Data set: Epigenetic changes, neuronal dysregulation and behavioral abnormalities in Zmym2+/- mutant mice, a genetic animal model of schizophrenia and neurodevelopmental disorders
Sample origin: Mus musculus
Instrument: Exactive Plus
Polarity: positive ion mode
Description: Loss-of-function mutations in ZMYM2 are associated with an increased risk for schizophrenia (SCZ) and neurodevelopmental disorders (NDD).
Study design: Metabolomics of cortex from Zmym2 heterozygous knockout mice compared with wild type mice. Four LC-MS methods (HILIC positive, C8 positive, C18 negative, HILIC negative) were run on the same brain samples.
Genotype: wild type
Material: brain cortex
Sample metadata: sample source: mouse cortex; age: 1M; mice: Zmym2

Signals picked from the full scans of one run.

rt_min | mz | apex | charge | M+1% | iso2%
7.55 | 455.410 | 2.0e5 | - | - | -
7.55 | 570.510 | 1.9e5 | - | - | -
7.55 | 626.536 | 1.9e5 | - | - | -
7.55 | 500.431 | 1.9e5 | 1 | 30 | -
7.55 | 584.490 | 1.7e5 | - | - | -
7.55 | 467.410 | 1.7e5 | - | - | -
7.55 | 640.552 | 1.7e5 | - | - | -
7.55 | 511.437 | 1.7e5 | - | - | -
7.55 | 528.463 | 1.6e5 | - | - | -
7.55 | 568.495 | 1.4e5 | - | - | -
7.55 | 455.374 | 1.4e5 | - | - | -
7.55 | 523.436 | 1.4e5 | - | - | -
7.55 | 458.385 | 1.3e5 | - | - | -
7.55 | 710.594 | 1.1e5 | 1 | 43 | -
7.55 | 343.285 | 1.1e5 | - | - | -
7.55 | 427.342 | 1.1e5 | - | - | -
7.55 | 551.468 | 1.1e5 | - | - | -
7.55 | 612.484 | 1.1e5 | - | - | -
7.55 | 509.421 | 1.0e5 | - | - | -
7.55 | 355.285 | 9.8e4 | - | - | -
7.55 | 575.466 | 9.7e4 | - | - | -
7.55 | 491.446 | 8.9e4 | - | - | -
7.55 | 439.415 | 8.9e4 | - | - | -
7.55 | 353.305 | 8.7e4 | - | - | -
7.55 | 570.439 | 8.5e4 | - | - | -
7.55 | 595.494 | 8.4e4 | - | - | -
7.55 | 684.541 | 8.1e4 | - | - | -
7.55 | 609.510 | 7.8e4 | - | - | -
7.55 | 586.469 | 7.8e4 | - | - | -
7.55 | 670.526 | 7.5e4 | - | - | -
7.55 | 297.243 | 7.4e4 | - | - | -
7.55 | 616.480 | 7.3e4 | - | - | -
7.56 | 505.291 | 3.0e5 | 1 | 34 | -
7.56 | 539.468 | 2.3e5 | - | - | -
7.56 | 553.483 | 2.3e5 | - | - | -
7.56 | 425.399 | 1.9e5 | - | - | -
7.56 | 836.544 | 1.4e5 | 1 | 55 | -
7.56 | 512.468 | 1.3e5 | - | - | -
7.56 | 514.411 | 1.3e5 | - | - | -
7.56 | 507.441 | 1.1e5 | - | - | -
7.56 | 565.483 | 1.1e5 | - | - | -
7.56 | 369.300 | 1.1e5 | - | - | -
7.56 | 495.405 | 1.1e5 | - | - | -
7.56 | 638.536 | 1.0e5 | - | - | -
7.56 | 453.430 | 9.7e4 | - | - | -
7.56 | 493.426 | 9.6e4 | - | - | -
7.56 | 297.279 | 9.3e4 | - | - | -
7.56 | 726.588 | 9.2e4 | - | - | -
7.56 | 299.258 | 8.7e4 | - | - | -
7.56 | 579.499 | 8.6e4 | - | - | -
7.56 | 391.357 | 8.5e4 | - | - | -
7.56 | 472.364 | 8.1e4 | - | - | -
7.56 | 738.625 | 8.0e4 | - | - | -
7.56 | 518.406 | 7.9e4 | - | - | -
7.56 | 589.482 | 7.7e4 | - | - | -
7.56 | 226.181 | 7.4e4 | - | - | -
7.56 | 683.566 | 7.2e4 | - | - | -
7.56 | 628.516 | 7.1e4 | - | - | -
7.56 | 567.499 | 2.2e5 | - | - | -
7.56 | 385.347 | 1.9e5 | - | - | -
7.56 | 469.426 | 1.5e5 | - | - | -
7.56 | 542.443 | 1.5e5 | - | - | -
7.56 | 668.547 | 1.3e5 | - | - | -
7.56 | 696.578 | 1.2e5 | - | - | -
7.56 | 654.532 | 1.2e5 | - | - | -
7.56 | 722.554 | 1.2e5 | 2 | 67 | -
7.56 | 479.410 | 1.1e5 | - | - | -
7.56 | 381.337 | 8.9e4 | - | - | -
7.56 | 696.542 | 8.5e4 | - | - | -
7.56 | 571.477 | 8.0e4 | - | - | -
7.56 | 511.400 | 7.9e4 | - | - | -
7.56 | 740.604 | 7.6e4 | - | - | -
7.56 | 451.415 | 7.3e4 | - | - | -
7.56 | 598.505 | 2.1e5 | - | - | -
7.56 | 383.316 | 1.4e5 | - | - | -
7.56 | 314.277 | 1.3e5 | - | - | -
7.56 | 668.582 | 1.2e5 | 1 | 49 | -
7.56 | 584.526 | 1.2e5 | 1 | 52 | -
7.56 | 624.557 | 8.5e4 | - | - | -
7.57 | 582.510 | 1.5e5 | 1 | 32 | -
7.57 | 581.515 | 1.3e5 | - | - | -
7.57 | 666.568 | 9.0e4 | - | - | -
7.59 | 642.211 | 1.5e5 | - | - | -
7.59 | 610.541 | 1.2e5 | - | - | -
7.59 | 234.951 | 9.2e4 | - | - | -
7.59 | 553.391 | 5.1e5 | 1 | 35 | -
7.60 | 302.938 | 1.0e5 | - | - | -
7.60 | 288.922 | 9.9e4 | - | - | -
7.60 | 561.450 | 9.1e4 | - | - | -
7.60 | 562.451 | 1.3e5 | - | - | -
7.60 | 407.352 | 1.2e5 | - | - | -
7.60 | 568.530 | 8.2e4 | - | - | -
7.60 | 918.487 | 1.5e5 | 2 | 103 | -
7.60 | 442.404 | 7.8e4 | - | - | -
7.60 | 598.541 | 7.4e4 | - | - | -
7.61 | 540.499 | 7.3e4 | - | - | -
7.61 | 657.236 | 2.5e5 | 1 | 33 | -
7.61 | 940.468 | 1.3e5 | 2 | 69 | -
7.62 | 516.427 | 4.8e5 | 1 | 34 | -
7.62 | 547.403 | 1.3e5 | 1 | 45 | -
